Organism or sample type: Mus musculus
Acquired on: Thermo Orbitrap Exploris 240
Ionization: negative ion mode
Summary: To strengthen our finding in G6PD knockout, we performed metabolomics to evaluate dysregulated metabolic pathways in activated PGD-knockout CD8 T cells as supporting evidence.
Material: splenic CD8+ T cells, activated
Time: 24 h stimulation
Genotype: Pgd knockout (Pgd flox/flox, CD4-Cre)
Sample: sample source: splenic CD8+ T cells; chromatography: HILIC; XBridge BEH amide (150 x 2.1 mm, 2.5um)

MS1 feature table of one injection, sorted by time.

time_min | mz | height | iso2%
15.76 | 513.488 | 2.4e5 | -
15.76 | 537.017 | 2.3e5 | -
15.76 | 792.985 | 2.2e5 | -
15.76 | 955.989 | 2.1e5 | -
15.76 | 996.991 | 2.1e5 | -
15.76 | 823.007 | 2.1e5 | -
15.76 | 469.046 | 1.9e5 | -
15.76 | 203.082 | 1.8e5 | -
15.76 | 833.987 | 1.8e5 | -
15.76 | 673.029 | 1.7e5 | -
15.76 | 122.022 | 1.6e5 | -
15.76 | 878.960 | 1.4e5 | -
15.76 | 838.044 | 1.4e5 | -
15.76 | 642.982 | 1.3e5 | -
15.76 | 495.006 | 1.3e5 | -
15.76 | 797.544 | 1.2e5 | -
15.76 | 750.940 | 9.1e4 | -
15.76 | 183.014 | 9.1e4 | -
15.77 | 657.498 | 6.9e5 | -
15.77 | 305.012 | 6.7e5 | -
15.77 | 528.967 | 5.2e5 | -
15.77 | 223.014 | 4.7e5 | -
15.77 | 727.020 | 4.6e5 | -
15.77 | 607.473 | 3.9e5 | -
15.77 | 950.929 | 3.5e5 | -
15.77 | 651.937 | 3.4e5 | -
15.77 | 209.004 | 3.1e5 | -
15.77 | 610.971 | 2.7e5 | -
15.77 | 938.948 | 2.6e5 | -
15.77 | 645.016 | 2.3e5 | -
15.77 | 782.958 | 2.2e5 | -
15.77 | 857.446 | 2.1e5 | -
15.77 | 534.493 | 2.1e5 | -
15.77 | 862.506 | 2.0e5 | -
15.77 | 686.519 | 1.9e5 | -
15.77 | 582.968 | 1.8e5 | -
15.77 | 142.016 | 1.6e5 | -
15.77 | 619.453 | 1.6e5 | -
15.77 | 942.999 | 1.4e5 | -
15.77 | 864.962 | 1.4e5 | -
15.77 | 836.951 | 1.3e5 | -
15.77 | 754.948 | 1.2e5 | -
15.77 | 816.946 | 1.2e5 | -
15.77 | 283.961 | 1.1e5 | -
15.77 | 500.964 | 1.1e5 | -
15.77 | 563.472 | 1.0e5 | -
15.79 | 802.954 | 7.6e5 | -
15.79 | 739.502 | 6.4e5 | -
15.79 | 751.482 | 6.2e5 | -
15.79 | 388.021 | 5.9e5 | -
15.79 | 686.018 | 5.4e5 | -
15.79 | 70.338 | 4.1e5 | -
15.79 | 676.993 | 3.6e5 | -
15.79 | 821.504 | 3.1e5 | -
15.79 | 874.486 | 2.9e5 | -
15.79 | 770.978 | 2.8e5 | -
15.79 | 915.488 | 2.3e5 | -
15.79 | 76.256 | 2.3e5 | -
15.79 | 927.469 | 2.1e5 | -
15.79 | 576.973 | 2.1e5 | -
15.79 | 82.004 | 1.6e5 | -
15.79 | 79.450 | 1.6e5 | -
15.79 | 779.961 | 1.4e5 | -
15.79 | 127.997 | 1.3e5 | -
15.79 | 756.041 | 1.2e5 | -
15.79 | 997.491 | 1.1e5 | -
15.79 | 918.953 | 6.9e4 | -
15.80 | 533.992 | 7.2e5 | -
15.80 | 616.497 | 6.5e5 | -
15.80 | 373.009 | 6.1e5 | -
15.80 | 860.996 | 5.8e5 | 28
15.80 | 658.977 | 5.0e5 | -
15.80 | 575.495 | 4.9e5 | -
15.80 | 729.976 | 4.8e5 | -
15.80 | 856.946 | 4.1e5 | -
15.80 | 768.022 | 4.1e5 | -
15.80 | 182.013 | 3.6e5 | -
15.80 | 640.458 | 3.5e5 | -
15.80 | 850.024 | 3.0e5 | -
15.80 | 73.000 | 2.7e5 | -
15.80 | 574.953 | 2.5e5 | -
15.80 | 740.981 | 2.4e5 | -
15.80 | 541.966 | 2.4e5 | -
15.80 | 660.455 | 2.2e5 | -
15.80 | 944.008 | 2.1e5 | -
15.80 | 603.972 | 2.1e5 | -
15.80 | 623.969 | 2.0e5 | -
15.80 | 932.028 | 2.0e5 | -
15.80 | 96.758 | 1.9e5 | -
15.80 | 82.112 | 1.7e5 | -
15.80 | 224.015 | 1.5e5 | -
15.80 | 891.526 | 1.5e5 | -
15.80 | 968.469 | 1.3e5 | -
15.80 | 676.950 | 1.3e5 | -
15.80 | 928.972 | 1.2e5 | -
15.80 | 652.438 | 1.2e5 | -
15.80 | 471.984 | 1.1e5 | -
15.80 | 117.259 | 1.1e5 | -
15.80 | 715.982 | 1.0e5 | -
15.80 | 876.942 | 1.0e5 | -
15.80 | 799.970 | 7.5e4 | -
15.80 | 897.515 | 7.3e4 | -
15.80 | 137.760 | 6.6e4 | -
15.82 | 688.974 | 7.4e5 | -
15.82 | 512.986 | 7.1e5 | -
15.82 | 291.008 | 6.4e5 | -
15.82 | 774.942 | 4.2e5 | -
15.82 | 763.462 | 4.1e5 | -
15.82 | 833.485 | 3.8e5 | -
15.82 | 809.023 | 3.6e5 | -
15.82 | 966.961 | 3.3e5 | -
15.82 | 845.466 | 2.7e5 | -
15.82 | 727.521 | 1.9e5 | -
15.82 | 644.974 | 1.9e5 | -
15.82 | 171.027 | 1.7e5 | -
15.82 | 521.968 | 1.7e5 | -
15.82 | 903.508 | 1.6e5 | -
15.82 | 685.975 | 1.3e5 | -
15.82 | 677.495 | 1.3e5 | -
15.82 | 668.936 | 1.3e5 | -
15.82 | 915.990 | 1.3e5 | -
15.82 | 714.995 | 1.2e5 | -
15.82 | 962.050 | 1.1e5 | -
15.82 | 869.927 | 1.1e5 | -
15.82 | 342.977 | 1.1e5 | -
15.82 | 645.518 | 1.1e5 | -
15.82 | 764.966 | 9.8e4 | -
15.82 | 672.945 | 9.6e4 | -
15.82 | 604.958 | 9.5e4 | -
15.82 | 545.481 | 9.5e4 | -
15.82 | 632.992 | 6.8e4 | -
15.83 | 710.480 | 7.1e5 | -
15.83 | 546.474 | 4.8e5 | -
15.83 | 648.474 | 3.3e5 | -
15.83 | 710.983 | 2.7e5 | -
15.83 | 897.947 | 2.5e5 | -
15.83 | 656.956 | 2.4e5 | -
15.83 | 592.029 | 2.3e5 | -
15.83 | 714.956 | 2.2e5 | -
15.83 | 562.970 | 2.1e5 | -
15.83 | 664.971 | 1.4e5 | -
15.83 | 345.000 | 1.1e5 | -
15.85 | 720.951 | 6.4e5 | -
15.85 | 692.939 | 3.4e5 | -
15.85 | 306.019 | 3.1e5 | -
15.85 | 142.012 | 3.0e5 | -
15.85 | 632.953 | 2.6e5 | -
15.85 | 558.454 | 2.1e5 | -
15.85 | 908.919 | 1.6e5 | -
15.85 | 619.020 | 1.5e5 | -
15.85 | 345.028 | 1.4e5 | -
15.85 | 570.435 | 1.2e5 | -
15.85 | 340.988 | 1.2e5 | -
15.85 | 522.954 | 1.1e5 | -
15.85 | 738.917 | 1.1e5 | -
15.85 | 590.942 | 1.1e5 | -
15.85 | 263.022 | 1.0e5 | -
15.85 | 656.915 | 8.5e4 | -
15.85 | 422.992 | 6.7e4 | -
15.85 | 663.918 | 6.0e4 | -
15.86 | 638.948 | 6.1e5 | -
15.86 | 468.945 | 3.6e5 | -
15.86 | 463.969 | 2.9e5 | -
15.86 | 744.913 | 2.0e5 | -
15.86 | 143.023 | 1.9e5 | -
15.86 | 411.981 | 1.7e5 | -
15.86 | 533.950 | 1.6e5 | -
15.86 | 141.002 | 1.6e5 | -
15.86 | 140.991 | 1.2e5 | -
15.86 | 563.956 | 1.1e5 | -
15.86 | 586.932 | 1.1e5 | -
15.86 | 476.451 | 8.6e4 | -
15.86 | 75.663 | 7.5e4 | -
15.88 | 141.023 | 5.7e5 | -
15.88 | 704.920 | 4.7e5 | -
15.88 | 94.981 | 4.3e5 | -
15.88 | 577.950 | 3.2e5 | -
15.88 | 536.948 | 3.0e5 | -
15.88 | 428.013 | 1.9e5 | -
15.88 | 630.932 | 1.5e5 | -
15.88 | 528.932 | 1.3e5 | -
15.89 | 556.944 | 4.3e5 | -
15.89 | 622.916 | 4.2e5 | -
15.89 | 386.942 | 3.7e5 | -
15.89 | 540.913 | 3.0e5 | -
15.89 | 346.009 | 2.6e5 | -
15.89 | 662.909 | 2.1e5 | -
15.89 | 495.946 | 1.9e5 | -
15.89 | 487.930 | 1.9e5 | -
15.89 | 728.881 | 1.9e5 | -
15.89 | 580.906 | 1.8e5 | -
15.89 | 264.008 | 1.6e5 | -
15.89 | 646.878 | 1.5e5 | -
15.89 | 454.944 | 1.5e5 | -
15.89 | 574.911 | 1.1e5 | -
15.89 | 242.965 | 1.0e5 | -
15.89 | 508.939 | 8.7e4 | -
15.89 | 278.987 | 8.5e4 | -
15.89 | 232.966 | 7.8e4 | -
15.89 | 499.911 | 7.7e4 | -
